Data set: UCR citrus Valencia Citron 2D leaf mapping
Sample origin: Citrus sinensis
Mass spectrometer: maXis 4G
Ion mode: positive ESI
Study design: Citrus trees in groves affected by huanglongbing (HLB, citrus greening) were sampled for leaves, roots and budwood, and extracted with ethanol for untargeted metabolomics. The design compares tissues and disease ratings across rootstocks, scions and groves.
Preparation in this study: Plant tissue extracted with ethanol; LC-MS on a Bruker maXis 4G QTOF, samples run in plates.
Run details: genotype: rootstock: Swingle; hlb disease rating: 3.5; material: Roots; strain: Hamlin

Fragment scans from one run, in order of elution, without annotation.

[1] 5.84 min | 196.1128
83.0222 -> 3
128.0633 -> 3
138.0094 -> 3
141.0195 -> 3
142.0440 -> 3
142.0668 -> 5
151.0647 -> 2
152.0337 -> 5
155.0567 -> 3
161.0368 -> 32
170.0424 -> 35
170.1720 -> 3
171.0482 -> 4
173.0476 -> 9
174.0472 -> 2
174.8816 -> 3
174.9810 -> 4
179.0474 -> 5
180.0505 -> 2
180.0800 -> 20
181.0890 -> 100
182.0924 -> 14
184.0479 -> 3
185.0529 -> 5
192.9846 -> 3
193.0573 -> 10
194.1008 -> 3
196.1141 -> 62

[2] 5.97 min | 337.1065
109.0649 -> 24
133.0618 -> 25
159.0304 -> 27
161.1380 -> 32
166.0576 -> 23
166.0827 -> 20
173.0962 -> 21
175.1178 -> 21
210.9263 -> 20
229.0848 -> 23
233.1145 -> 23
254.0864 -> 21
264.0596 -> 30
272.0535 -> 26
284.0597 -> 69
285.0396 -> 24
285.0651 -> 25
285.1750 -> 26
294.9150 -> 23
297.0705 -> 34
298.0675 -> 27
308.8991 -> 34
310.0724 -> 100
315.0787 -> 23
321.2524 -> 21
325.0898 -> 80
326.1031 -> 21
330.9171 -> 21

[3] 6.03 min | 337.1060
105.0683 -> 5
121.0620 -> 7
123.1154 -> 7
131.0839 -> 5
159.1144 -> 9
175.1378 -> 7
179.0649 -> 5
180.0187 -> 5
195.0510 -> 5
197.1324 -> 5
217.1578 -> 6
221.1206 -> 6
226.8413 -> 7
235.1725 -> 12
243.1000 -> 7
251.0122 -> 4
256.0974 -> 5
270.0725 -> 5
275.1483 -> 5
298.0890 -> 7
310.0688 -> 22
312.9328 -> 7
313.0966 -> 5
321.1080 -> 5
325.0942 -> 18
335.0694 -> 5
335.1544 -> 7
337.1087 -> 100

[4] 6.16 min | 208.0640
85.0636 -> 4
98.9848 -> 4
105.0366 -> 4
116.0013 -> 4
121.1009 -> 4
135.0211 -> 5
143.9993 -> 10
148.0434 -> 6
155.0195 -> 6
155.0856 -> 4
160.9191 -> 7
162.1376 -> 5
165.0694 -> 5
167.0363 -> 14
167.0747 -> 4
167.1181 -> 7
175.0169 -> 6
175.0351 -> 10
176.0076 -> 5
176.0431 -> 92
181.0674 -> 5
184.9673 -> 11
185.0466 -> 100
194.0535 -> 31
195.0512 -> 5
198.0795 -> 7
206.0625 -> 14
208.0632 -> 14

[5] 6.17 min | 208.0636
85.9626 -> 13
102.9743 -> 9
105.0311 -> 8
112.0616 -> 10
125.9835 -> 10
126.0447 -> 11
129.0691 -> 15
131.9748 -> 11
132.9889 -> 9
141.0764 -> 11
143.0309 -> 9
143.9961 -> 39
151.0122 -> 18
158.0331 -> 11
160.9950 -> 8
167.0372 -> 49
167.0817 -> 13
171.0781 -> 16
175.0220 -> 10
176.0410 -> 97
177.1072 -> 13
185.0242 -> 22
185.0486 -> 100
193.0498 -> 10
194.0557 -> 33
197.0556 -> 13
199.0576 -> 12
208.0630 -> 36

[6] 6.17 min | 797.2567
259.1000 -> 2
270.0796 -> 2
281.0095 -> 1
281.0795 -> 100
282.0819 -> 17
299.0905 -> 30
300.0941 -> 4
322.1094 -> 2
413.1171 -> 1
416.1301 -> 1
539.1010 -> 2
539.1689 -> 40
540.1719 -> 10
541.1752 -> 2
554.6746 -> 1
555.1779 -> 3
569.6771 -> 1
570.1829 -> 1

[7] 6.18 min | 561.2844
81.0301 -> 30
121.1031 -> 8
141.0536 -> 7
163.1473 -> 15
200.1140 -> 7
203.1783 -> 7
205.0505 -> 8
215.0132 -> 7
243.1765 -> 39
259.0964 -> 100
260.0995 -> 32
281.0776 -> 23
282.0847 -> 10
293.0727 -> 10
298.9128 -> 7
303.0411 -> 7
303.1945 -> 89
304.1560 -> 20
304.1931 -> 16
321.1955 -> 6
337.0920 -> 9
369.8227 -> 8
401.6933 -> 7
413.3050 -> 6
454.2135 -> 6
519.0040 -> 7
558.2334 -> 6
559.0994 -> 7

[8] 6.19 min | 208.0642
131.0473 -> 7
144.0007 -> 11
144.0931 -> 9
145.0666 -> 8
147.0109 -> 5
148.0562 -> 8
158.0302 -> 21
165.0413 -> 14
167.0400 -> 13
176.0419 -> 85
183.0749 -> 3
184.0826 -> 8
185.0491 -> 100
187.0760 -> 19
188.0446 -> 6
194.0553 -> 34
198.0658 -> 6
199.0643 -> 8
199.2019 -> 11
200.0508 -> 8
201.0569 -> 7
204.9794 -> 8
208.0649 -> 29

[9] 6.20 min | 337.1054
79.0183 -> 2
159.1213 -> 2
258.0854 -> 1
264.0860 -> 1
271.9481 -> 1
272.0880 -> 2
277.7014 -> 1
279.0610 -> 2
287.0633 -> 2
294.9447 -> 1
296.0806 -> 4
298.0635 -> 2
305.0370 -> 1
305.0905 -> 1
308.9048 -> 2
310.0704 -> 3
313.0932 -> 2
315.1105 -> 6
316.1438 -> 2
317.1772 -> 2
318.7757 -> 1
324.1073 -> 2
328.1453 -> 2
334.0410 -> 1
335.0880 -> 6
335.1324 -> 4
335.2289 -> 7
337.1058 -> 100

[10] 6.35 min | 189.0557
131.0118 -> 7
131.0507 -> 70
132.0498 -> 5
133.0668 -> 11
159.0747 -> 9
161.0629 -> 7
162.0531 -> 12
162.9144 -> 4
163.0497 -> 11
173.8041 -> 9
174.0622 -> 11
185.0974 -> 8
186.0998 -> 7
187.0647 -> 12
189.0565 -> 100

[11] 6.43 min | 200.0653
115.0538 -> 18
116.9744 -> 22
128.0620 -> 33
148.0182 -> 26
152.0165 -> 23
152.0346 -> 21
153.9546 -> 23
155.0863 -> 31
156.0472 -> 21
157.0656 -> 24
160.0105 -> 18
165.0676 -> 36
168.0363 -> 17
171.0733 -> 21
173.0600 -> 21
175.9790 -> 21
176.0106 -> 28
176.0407 -> 26
176.9740 -> 30
177.0522 -> 75
178.0159 -> 17
183.0774 -> 18
186.0551 -> 100
189.0586 -> 23
194.0513 -> 21
194.9943 -> 38
195.0519 -> 24
197.0627 -> 30

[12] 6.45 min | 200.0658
89.9616 -> 11
107.9707 -> 14
116.9745 -> 13
128.0640 -> 16
129.0276 -> 13
138.9922 -> 12
140.0538 -> 12
146.8765 -> 9
153.1242 -> 11
156.0475 -> 17
156.0829 -> 11
160.0258 -> 12
167.0384 -> 10
175.9695 -> 11
176.0210 -> 10
176.0420 -> 23
176.9803 -> 24
177.0501 -> 49
177.2142 -> 12
178.0537 -> 19
182.0718 -> 22
185.0529 -> 46
186.0579 -> 100
191.0626 -> 15
194.0511 -> 14
194.9906 -> 19
197.0827 -> 12
198.0708 -> 16

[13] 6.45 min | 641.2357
181.1098 -> 1
227.0673 -> 1
233.0810 -> 11
234.0018 -> 1
243.1034 -> 4
244.1082 -> 3
266.0927 -> 1
270.0822 -> 1
275.0912 -> 2
280.1371 -> 1
297.0753 -> 23
298.0815 -> 4
315.0853 -> 28
316.0895 -> 3
321.0767 -> 2
341.0655 -> 1
351.1196 -> 2
397.1567 -> 4
398.1648 -> 3
399.1432 -> 100
400.1447 -> 22
401.0739 -> 2
401.1500 -> 4
408.1200 -> 2
416.0730 -> 1
424.1417 -> 2
520.1752 -> 2
610.5468 -> 4

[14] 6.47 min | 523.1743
184.0716 -> 5
197.1362 -> 6
205.0393 -> 5
226.9143 -> 5
250.1110 -> 6
254.1107 -> 5
265.0844 -> 64
266.0888 -> 6
266.9830 -> 5
280.1344 -> 5
281.0797 -> 100
282.0832 -> 26
282.1471 -> 5
294.2021 -> 5
299.0912 -> 33
300.0872 -> 7
328.1405 -> 5
343.1023 -> 5
378.0965 -> 6
398.7129 -> 5
473.8252 -> 6
491.1519 -> 5
492.1532 -> 5
498.4904 -> 7
516.4365 -> 5
520.1985 -> 11
521.1906 -> 5
521.6680 -> 5

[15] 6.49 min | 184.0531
97.9691 -> 13
113.9589 -> 19
129.0684 -> 15
143.9553 -> 17
152.0353 -> 23
157.0969 -> 19
159.9698 -> 47
161.0400 -> 76
163.0539 -> 23
170.0414 -> 64
172.1250 -> 19
173.0051 -> 21
173.0438 -> 25
178.0529 -> 37
179.0461 -> 100
180.0171 -> 19
181.0026 -> 23
182.0523 -> 19
182.1507 -> 7

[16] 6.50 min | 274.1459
85.0620 -> 14
117.1162 -> 13
117.9969 -> 12
131.0486 -> 22
161.0258 -> 13
161.0594 -> 12
179.0676 -> 13
186.9908 -> 13
205.0459 -> 27
216.9698 -> 16
229.0848 -> 75
229.9679 -> 20
229.9966 -> 32
230.0927 -> 41
233.0822 -> 100
234.9461 -> 54
242.0971 -> 19
242.1534 -> 20
242.2383 -> 15
247.1184 -> 22
250.9380 -> 19
252.9639 -> 21
253.2871 -> 13
254.7844 -> 15
257.9399 -> 23
261.9326 -> 14
272.0864 -> 18
274.1483 -> 50

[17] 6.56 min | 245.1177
131.0501 -> 36
132.0549 -> 6
133.0657 -> 6
155.0665 -> 6
161.0611 -> 6
171.0887 -> 9
175.0391 -> 12
177.0415 -> 6
182.0479 -> 7
185.0581 -> 6
188.0472 -> 14
188.0742 -> 7
189.0568 -> 100
190.0574 -> 7
195.0553 -> 6
199.0784 -> 7
201.0402 -> 6
203.0684 -> 11
203.1285 -> 6
210.0753 -> 7
212.1053 -> 6
218.0647 -> 9
223.0755 -> 8
226.0938 -> 6
227.0683 -> 7
235.0673 -> 14
243.0999 -> 6
245.1213 -> 53

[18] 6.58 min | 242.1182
103.0517 -> 5
105.0331 -> 59
116.9804 -> 5
119.0528 -> 5
121.0649 -> 36
122.0670 -> 7
131.0516 -> 4
142.0754 -> 5
148.0722 -> 4
158.0499 -> 5
159.0448 -> 4
172.0873 -> 5
175.0435 -> 10
186.0287 -> 5
187.0389 -> 7
189.0563 -> 12
193.0478 -> 6
194.0152 -> 9
210.0914 -> 5
211.0529 -> 5
212.0750 -> 4
212.1267 -> 8
219.0775 -> 7
220.0614 -> 22
223.2061 -> 5
227.0728 -> 7
229.0658 -> 7
242.1203 -> 100

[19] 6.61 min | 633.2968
268.0611 -> 2
281.0817 -> 2
294.0768 -> 12
295.0798 -> 4
306.1067 -> 1
309.0999 -> 2
324.1244 -> 100
325.1269 -> 21
326.1351 -> 2
354.1358 -> 2
376.1163 -> 1
416.1017 -> 1

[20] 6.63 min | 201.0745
84.9557 -> 8
129.0332 -> 5
131.0490 -> 8
146.9631 -> 4
148.0431 -> 5
151.0406 -> 5
159.0458 -> 6
160.0408 -> 7
161.0347 -> 4
162.9535 -> 8
169.0590 -> 5
169.1918 -> 6
170.0698 -> 6
176.9816 -> 14
177.0151 -> 4
177.9897 -> 5
178.0601 -> 100
178.1819 -> 7
179.9603 -> 6
180.0605 -> 5
181.9840 -> 10
185.7861 -> 5
186.0691 -> 7
187.0648 -> 56
191.0737 -> 7
192.0660 -> 9
194.9838 -> 5
201.0730 -> 24

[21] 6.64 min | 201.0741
115.0554 -> 4
128.0605 -> 4
143.0855 -> 6
146.0147 -> 5
156.0135 -> 5
163.0310 -> 5
167.0528 -> 3
169.0527 -> 25
170.0626 -> 3
176.9745 -> 5
177.8093 -> 3
177.9674 -> 3
178.0573 -> 100
180.7775 -> 2
181.0191 -> 4
184.0944 -> 4
185.0495 -> 4
185.0927 -> 3
187.0289 -> 6
187.0645 -> 60
189.9908 -> 3
192.0693 -> 9
194.9883 -> 3
196.1066 -> 4
198.7888 -> 2
199.0410 -> 4
201.0753 -> 47

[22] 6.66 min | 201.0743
116.0619 -> 4
131.0353 -> 4
138.0397 -> 6
139.0350 -> 5
145.0606 -> 4
149.0339 -> 8
153.0712 -> 5
156.0561 -> 4
157.0654 -> 5
158.0696 -> 4
163.0337 -> 4
169.0588 -> 16
173.0966 -> 4
174.0372 -> 5
174.9836 -> 5
176.9797 -> 4
177.0446 -> 4
178.0247 -> 4
178.0588 -> 100
178.2127 -> 4
181.0726 -> 15
185.8501 -> 4
187.0640 -> 69
192.0656 -> 15
194.9891 -> 5
195.0533 -> 4
199.0371 -> 4
201.0744 -> 44

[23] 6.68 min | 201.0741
106.0690 -> 8
119.0522 -> 11
145.1079 -> 8
149.0360 -> 6
158.0099 -> 9
160.0464 -> 9
161.0628 -> 6
169.0555 -> 19
171.0271 -> 7
175.0341 -> 8
176.9803 -> 12
178.0561 -> 100
179.0589 -> 6
180.0599 -> 8
183.0960 -> 8
184.9613 -> 6
185.0679 -> 5
187.0658 -> 100
188.1213 -> 6
192.0730 -> 8
193.9918 -> 7
194.9849 -> 8
195.0461 -> 8

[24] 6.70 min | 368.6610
85.0645 -> 79
95.0465 -> 25
107.0871 -> 21
119.0436 -> 16
139.0253 -> 28
141.9979 -> 17
144.0815 -> 23
147.1142 -> 23
177.0455 -> 26
183.0699 -> 19
195.0570 -> 46
197.1315 -> 19
209.0244 -> 16
221.0999 -> 23
234.1388 -> 18
237.0765 -> 22
237.1308 -> 17
243.1858 -> 17
257.1219 -> 16
265.0702 -> 16
301.1215 -> 18
323.1382 -> 23
349.0851 -> 20
349.2374 -> 79
357.1498 -> 100
357.6521 -> 61
365.0972 -> 42
366.1071 -> 31

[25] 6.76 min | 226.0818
85.0147 -> 14
129.9926 -> 13
161.9702 -> 12
163.0421 -> 12
173.0581 -> 13
175.0401 -> 67
176.0421 -> 13
181.0613 -> 21
183.0799 -> 15
185.0563 -> 30
187.0349 -> 40
187.0785 -> 24
189.0656 -> 14
198.0723 -> 29
200.9254 -> 12
201.0975 -> 30
202.0511 -> 39
203.0660 -> 100
204.0674 -> 16
211.0738 -> 19
212.0696 -> 76
213.0563 -> 36
214.0638 -> 18
215.0783 -> 56
216.0808 -> 14
221.0719 -> 14
223.7784 -> 12
224.0845 -> 33

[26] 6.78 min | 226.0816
111.9852 -> 13
128.0618 -> 12
131.0495 -> 14
154.0822 -> 9
157.0681 -> 11
159.0296 -> 8
159.0465 -> 13
162.0105 -> 12
174.0788 -> 9
175.0370 -> 17
179.0868 -> 11
181.1280 -> 11
185.0441 -> 12
185.0651 -> 23
186.0681 -> 21
187.0399 -> 12
188.0738 -> 10
196.9929 -> 9
199.0282 -> 9
203.0652 -> 65
204.9680 -> 9
206.2104 -> 11
211.0758 -> 16
212.0704 -> 100
213.0594 -> 9
214.0596 -> 41
215.0771 -> 12
215.1543 -> 11

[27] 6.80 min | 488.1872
81.0726 -> 4
173.0708 -> 4
204.0701 -> 4
227.0742 -> 5
256.0717 -> 4
259.0960 -> 10
265.0909 -> 4
300.0904 -> 4
311.9223 -> 5
314.1497 -> 4
321.0481 -> 4
321.0836 -> 5
326.1045 -> 9
330.3489 -> 4
332.1167 -> 11
332.8268 -> 4
341.1254 -> 37
342.1220 -> 8
350.1255 -> 36
359.1319 -> 5
362.1454 -> 5
363.0789 -> 4
387.1101 -> 6
405.1211 -> 4
428.8521 -> 4
476.1530 -> 4
482.2144 -> 4
488.1874 -> 100

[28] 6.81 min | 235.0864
93.0688 -> 9
147.0390 -> 16
149.0101 -> 14
154.0454 -> 10
159.0842 -> 10
161.0340 -> 9
166.0292 -> 12
167.0331 -> 14
168.9272 -> 11
174.0330 -> 16
175.0337 -> 23
191.0452 -> 12
193.9168 -> 16
194.0585 -> 14
198.9279 -> 18
199.0588 -> 10
203.0261 -> 10
203.0636 -> 100
206.7754 -> 11
212.0721 -> 85
213.1299 -> 9
216.0952 -> 9
217.0801 -> 19
221.0742 -> 12
224.1208 -> 15
226.0750 -> 38
229.0847 -> 19
235.0861 -> 58

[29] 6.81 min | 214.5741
128.0636 -> 10
130.0612 -> 11
141.1225 -> 15
143.9979 -> 12
145.0654 -> 18
151.9766 -> 12
152.0322 -> 14
161.0384 -> 46
162.0436 -> 12
169.0633 -> 14
170.0491 -> 24
182.0566 -> 22
184.0388 -> 11
189.0610 -> 15
193.0167 -> 16
193.0594 -> 35
200.0563 -> 12
203.0686 -> 36
206.0668 -> 19
207.1826 -> 12
211.0475 -> 10
212.0719 -> 100

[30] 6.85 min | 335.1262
130.9787 -> 4
131.0022 -> 11
131.0834 -> 5
133.0661 -> 6
144.0641 -> 6
159.0821 -> 8
163.1470 -> 8
166.0523 -> 11
168.0854 -> 5
183.1338 -> 5
229.0895 -> 15
232.0947 -> 19
242.9264 -> 5
249.0363 -> 5
276.8602 -> 6
279.0914 -> 5
297.1284 -> 4
299.0504 -> 4
304.1365 -> 5
305.0812 -> 8
305.2964 -> 4
306.1949 -> 5
307.8526 -> 5
314.0919 -> 10
315.1718 -> 6
324.1239 -> 4
332.1068 -> 4
335.1302 -> 100

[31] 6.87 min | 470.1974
91.0496 -> 12
143.0869 -> 14
159.0792 -> 23
174.0503 -> 22
186.0883 -> 16
189.0552 -> 33
198.0681 -> 11
223.1472 -> 13
227.0711 -> 21
228.1032 -> 100
229.0912 -> 35
242.1173 -> 49
243.1046 -> 13
259.0983 -> 18
273.0609 -> 14
287.0710 -> 18
303.9351 -> 19
315.2027 -> 16
324.0842 -> 17
341.0737 -> 11
349.0881 -> 18
390.1891 -> 12
393.4622 -> 11
407.1331 -> 12
410.2088 -> 12
425.9552 -> 15
429.7583 -> 12
470.1964 -> 70

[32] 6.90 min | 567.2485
182.0929 -> 6
194.0967 -> 5
196.1133 -> 6
258.0777 -> 10
270.0766 -> 12
273.0631 -> 12
286.0717 -> 16
287.0804 -> 7
288.0878 -> 29
296.0563 -> 6
324.1177 -> 10
326.1062 -> 7
337.1026 -> 9
338.1055 -> 6
368.1163 -> 12
448.1403 -> 7
451.1648 -> 5
461.1505 -> 8
476.1751 -> 5
479.1566 -> 20
480.1640 -> 5
493.1731 -> 11
494.1841 -> 17
495.1918 -> 10
509.2073 -> 98
510.2102 -> 35
511.2163 -> 5
567.2499 -> 100

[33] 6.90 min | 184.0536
83.0854 -> 26
87.0811 -> 19
97.9653 -> 44
98.9875 -> 29
101.9462 -> 19
113.9627 -> 25
134.0191 -> 24
151.8923 -> 14
152.0299 -> 19
152.1168 -> 23
156.0848 -> 30
159.9785 -> 32
161.0352 -> 100
169.0631 -> 15
170.0435 -> 74
175.0375 -> 24
179.0064 -> 23
179.0398 -> 22
180.0510 -> 25
181.0010 -> 30
182.0562 -> 33
184.0531 -> 58

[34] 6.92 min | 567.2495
181.0936 -> 10
196.1119 -> 7
258.0709 -> 16
270.0802 -> 13
273.0688 -> 14
286.0706 -> 37
287.0763 -> 10
288.0887 -> 21
302.1056 -> 11
312.0897 -> 8
324.1296 -> 8
337.1072 -> 16
368.1125 -> 14
447.1309 -> 9
449.1533 -> 8
452.1818 -> 8
461.1506 -> 7
462.1577 -> 16
476.2046 -> 8
477.1784 -> 10
479.1597 -> 20
480.1575 -> 11
494.1781 -> 25
495.1929 -> 18
509.2088 -> 100
510.2141 -> 50
511.2182 -> 26
567.2534 -> 61

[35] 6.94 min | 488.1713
99.0831 -> 2
123.0833 -> 5
175.0407 -> 2
189.0528 -> 3
203.0688 -> 4
217.0796 -> 3
229.0433 -> 3
229.0868 -> 4
243.0954 -> 3
244.0632 -> 41
245.0656 -> 8
246.0592 -> 3
259.0994 -> 16
260.1038 -> 4
267.1006 -> 2
272.0567 -> 74
273.0616 -> 15
311.3702 -> 2
341.2920 -> 2
417.1567 -> 3
425.2067 -> 3
425.7756 -> 2
434.0483 -> 2
443.1808 -> 2
470.1599 -> 10
471.1805 -> 16
472.1813 -> 5
488.1728 -> 100

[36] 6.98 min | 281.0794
83.0858 -> 16
104.1085 -> 29
135.0464 -> 19
136.9284 -> 13
171.0949 -> 15
178.0204 -> 15
181.0877 -> 22
182.0941 -> 13
184.0762 -> 29
198.9713 -> 26
199.2294 -> 15
210.0899 -> 14
210.1306 -> 15
234.0892 -> 14
234.1243 -> 15
235.9489 -> 20
240.0909 -> 20
247.0908 -> 19
251.1853 -> 32
257.0747 -> 40
259.0522 -> 13
261.1330 -> 19
267.0496 -> 13
269.9186 -> 13
272.0694 -> 17
278.9164 -> 14
279.1635 -> 22
281.0782 -> 100

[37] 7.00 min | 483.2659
132.0422 -> 7
158.0625 -> 11
182.0995 -> 5
196.1138 -> 5
200.0422 -> 4
200.1085 -> 100
201.1124 -> 8
225.9754 -> 4
229.0877 -> 7
251.0640 -> 11
252.0709 -> 15
253.0759 -> 4
254.0822 -> 7
259.0917 -> 4
268.1372 -> 3
268.1676 -> 11
269.0757 -> 6
270.0765 -> 3
272.0570 -> 7
304.0541 -> 4
308.1299 -> 8
343.1387 -> 4
364.6913 -> 4
385.0947 -> 4
428.1177 -> 5
438.9973 -> 5
481.1671 -> 4
483.2697 -> 5

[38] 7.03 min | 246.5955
121.0991 -> 27
128.9530 -> 17
131.0486 -> 54
155.0871 -> 17
159.0451 -> 22
174.0203 -> 16
175.0313 -> 17
177.0519 -> 24
182.9039 -> 13
184.0395 -> 63
189.0265 -> 13
189.0538 -> 100
190.0646 -> 27
202.0515 -> 30
203.0654 -> 37
205.0454 -> 15
206.2012 -> 14
211.0786 -> 16
213.0501 -> 28
214.0479 -> 17
215.0622 -> 22
216.0720 -> 17
229.0876 -> 26
233.0825 -> 16
234.0552 -> 15
240.0906 -> 17
241.0463 -> 18
245.0854 -> 20

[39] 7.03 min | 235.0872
115.9985 -> 7
119.0608 -> 6
148.0190 -> 5
152.0302 -> 10
157.0237 -> 13
159.0390 -> 7
162.0419 -> 7
166.0297 -> 19
166.2098 -> 8
168.0596 -> 9
170.0398 -> 12
175.0366 -> 62
175.1669 -> 7
175.2112 -> 8
183.0791 -> 7
184.0413 -> 100
187.0477 -> 10
194.0674 -> 8
203.0676 -> 60
204.0700 -> 10
207.0559 -> 14
212.0712 -> 27
213.0620 -> 6
214.0520 -> 8
218.9321 -> 6
221.0741 -> 8
226.0775 -> 13
235.0877 -> 77

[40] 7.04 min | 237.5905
113.9490 -> 5
114.9931 -> 5
142.0850 -> 5
155.0903 -> 9
166.0296 -> 25
175.0349 -> 100
177.0353 -> 5
183.0824 -> 8
184.0405 -> 88
193.0473 -> 11
194.0596 -> 16
203.0666 -> 94
204.0623 -> 5
205.0553 -> 8
206.0723 -> 6
208.0650 -> 6
211.0828 -> 5
212.0450 -> 6
212.0702 -> 23
213.0712 -> 6
215.0788 -> 26
217.0731 -> 9
221.0707 -> 8
224.0809 -> 13
226.0820 -> 11
233.0858 -> 5
235.0864 -> 71
235.2185 -> 4

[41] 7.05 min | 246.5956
131.0499 -> 66
150.9830 -> 26
155.0251 -> 21
169.1292 -> 21
172.1649 -> 19
177.0485 -> 22
184.0389 -> 28
185.0574 -> 40
186.0241 -> 17
189.0551 -> 100
190.0616 -> 31
193.0243 -> 23
196.2028 -> 18
197.9889 -> 21
202.0571 -> 27
203.0669 -> 94
212.0710 -> 25
213.0534 -> 35
214.0652 -> 19
221.0084 -> 34
221.0713 -> 23
224.0730 -> 17
225.0636 -> 24
227.0267 -> 23
233.0843 -> 32
234.0662 -> 79
239.0757 -> 19
241.0540 -> 26

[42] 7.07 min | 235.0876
135.0926 -> 9
151.0215 -> 10
161.1286 -> 11
166.0304 -> 18
170.0442 -> 18
175.0362 -> 67
183.0824 -> 13
184.0086 -> 9
184.0405 -> 100
185.0426 -> 9
189.0343 -> 9
193.0372 -> 21
193.8460 -> 17
194.0600 -> 18
194.1140 -> 11
201.9194 -> 9
203.0066 -> 10
203.0706 -> 54
212.0710 -> 40
214.8047 -> 11
216.9126 -> 13
218.0213 -> 14
218.1507 -> 9
221.0753 -> 35
224.0836 -> 24
226.0914 -> 22
229.2000 -> 10
235.0842 -> 43

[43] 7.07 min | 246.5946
114.9731 -> 7
131.0515 -> 33
145.0627 -> 7
164.0512 -> 10
175.0313 -> 11
177.0536 -> 7
184.9706 -> 7
185.0223 -> 7
185.0565 -> 7
189.0553 -> 100
190.0594 -> 18
196.2243 -> 9
203.0413 -> 8
203.0662 -> 18
204.0978 -> 7
205.1917 -> 7
206.0208 -> 7
214.0590 -> 21
215.0832 -> 8
223.9529 -> 8
226.0804 -> 7
229.0855 -> 20
230.0846 -> 13
236.0088 -> 7
237.0990 -> 11
238.9310 -> 7
239.9281 -> 7
241.0545 -> 15

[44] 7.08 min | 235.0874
85.9473 -> 10
144.0357 -> 10
161.1362 -> 14
166.0263 -> 11
175.0335 -> 30
178.0905 -> 11
184.0413 -> 59
184.0657 -> 9
192.0551 -> 9
193.0447 -> 16
203.0495 -> 15
203.0702 -> 24
205.7821 -> 9
207.0584 -> 9
211.9465 -> 13
212.0724 -> 19
212.9662 -> 9
213.1216 -> 11
214.9729 -> 11
215.1115 -> 9
217.1473 -> 15
223.0596 -> 9
223.7888 -> 9
224.0921 -> 12
225.0946 -> 12
226.0840 -> 39
229.9975 -> 25
235.0876 -> 100

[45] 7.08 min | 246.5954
95.0837 -> 12
116.0008 -> 10
131.0466 -> 27
132.0562 -> 14
155.0204 -> 16
161.0374 -> 10
173.0879 -> 15
174.8247 -> 10
175.0374 -> 21
177.0448 -> 16
187.0401 -> 57
189.0548 -> 100
190.0572 -> 33
194.0751 -> 11
200.9485 -> 14
202.0649 -> 13
205.1841 -> 21
211.0820 -> 8
213.0898 -> 10
214.1188 -> 11
215.0764 -> 10
227.0760 -> 13
229.0980 -> 11
230.0897 -> 9
231.0844 -> 14
235.0886 -> 13
241.0535 -> 18
245.0668 -> 25

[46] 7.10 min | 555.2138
83.0877 -> 6
124.0557 -> 7
213.0553 -> 26
244.0658 -> 15
258.0819 -> 11
258.1368 -> 7
267.0699 -> 6
270.0835 -> 7
272.0561 -> 51
273.0625 -> 15
274.0702 -> 17
310.1062 -> 26
311.1125 -> 8
313.1439 -> 14
324.1279 -> 22
338.1073 -> 31
340.1147 -> 11
354.0923 -> 7
356.0992 -> 12
357.1512 -> 7
372.1088 -> 8
444.6946 -> 8
483.1894 -> 7
539.2089 -> 9
552.2072 -> 29
553.1976 -> 10
553.2318 -> 9
555.2083 -> 100

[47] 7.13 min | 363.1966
84.9616 -> 14
93.0729 -> 12
124.9855 -> 11
131.0511 -> 10
143.0160 -> 74
148.9936 -> 10
201.0608 -> 10
210.1314 -> 11
218.0553 -> 10
221.0396 -> 13
225.1588 -> 10
233.0491 -> 16
243.1724 -> 100
247.1569 -> 14
263.9116 -> 11
264.0715 -> 30
266.0630 -> 13
275.0757 -> 13
293.0018 -> 13
311.1390 -> 12
314.2033 -> 11
316.1832 -> 10
330.3956 -> 10
339.0289 -> 16
347.2279 -> 12
350.1547 -> 11
361.2377 -> 19
363.2003 -> 14

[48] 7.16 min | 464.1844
84.0277 -> 3
154.9353 -> 3
169.0999 -> 3
175.0791 -> 3
211.0788 -> 3
212.0479 -> 3
213.0844 -> 3
214.0647 -> 3
222.0893 -> 10
229.0859 -> 10
230.0893 -> 3
237.1058 -> 3
264.0919 -> 3
265.0845 -> 67
266.0831 -> 3
307.8971 -> 3
338.8970 -> 3
355.2918 -> 3
358.9000 -> 3
365.1755 -> 3
379.8715 -> 5
396.8780 -> 3
404.9605 -> 3
420.7017 -> 3
444.2620 -> 3
461.1515 -> 7
461.2868 -> 4
464.1830 -> 100

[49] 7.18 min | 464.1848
119.0851 -> 6
159.0276 -> 6
179.1473 -> 8
180.0574 -> 8
185.0771 -> 6
213.0728 -> 10
222.0852 -> 13
241.0550 -> 7
255.2736 -> 10
265.0846 -> 92
266.0848 -> 17
281.2369 -> 9
287.0064 -> 7
296.8964 -> 6
323.0712 -> 6
324.0660 -> 10
326.1434 -> 6
327.2361 -> 7
339.0555 -> 6
357.2010 -> 7
368.1461 -> 8
377.9233 -> 7
388.9010 -> 8
390.2006 -> 6
403.0860 -> 6
411.7924 -> 7
417.0598 -> 9
464.1838 -> 100

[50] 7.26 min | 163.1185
75.0954 -> 3
106.0679 -> 3
107.0859 -> 2
119.0747 -> 3
120.0432 -> 4
120.0800 -> 1
121.0877 -> 2
134.0986 -> 2
135.0902 -> 2
141.0865 -> 13
143.9899 -> 2
148.0729 -> 2
148.0923 -> 2
148.1248 -> 2
149.0750 -> 2
149.1021 -> 11
149.1208 -> 12
163.1190 -> 100

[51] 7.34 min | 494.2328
184.0770 -> 10
185.0612 -> 6
208.1096 -> 16
209.1267 -> 7
210.1299 -> 6
213.0549 -> 40
214.0576 -> 14
224.1437 -> 30
225.1436 -> 7
239.1328 -> 6
244.1182 -> 6
246.1195 -> 9
248.1440 -> 8
260.1435 -> 8
266.1549 -> 12
267.1581 -> 9
304.2102 -> 10
354.1050 -> 8
420.1556 -> 10
421.1637 -> 7
422.1769 -> 32
436.1952 -> 19
448.1086 -> 7
460.1852 -> 10
463.1240 -> 7
476.2251 -> 49
477.2284 -> 19
494.2321 -> 100
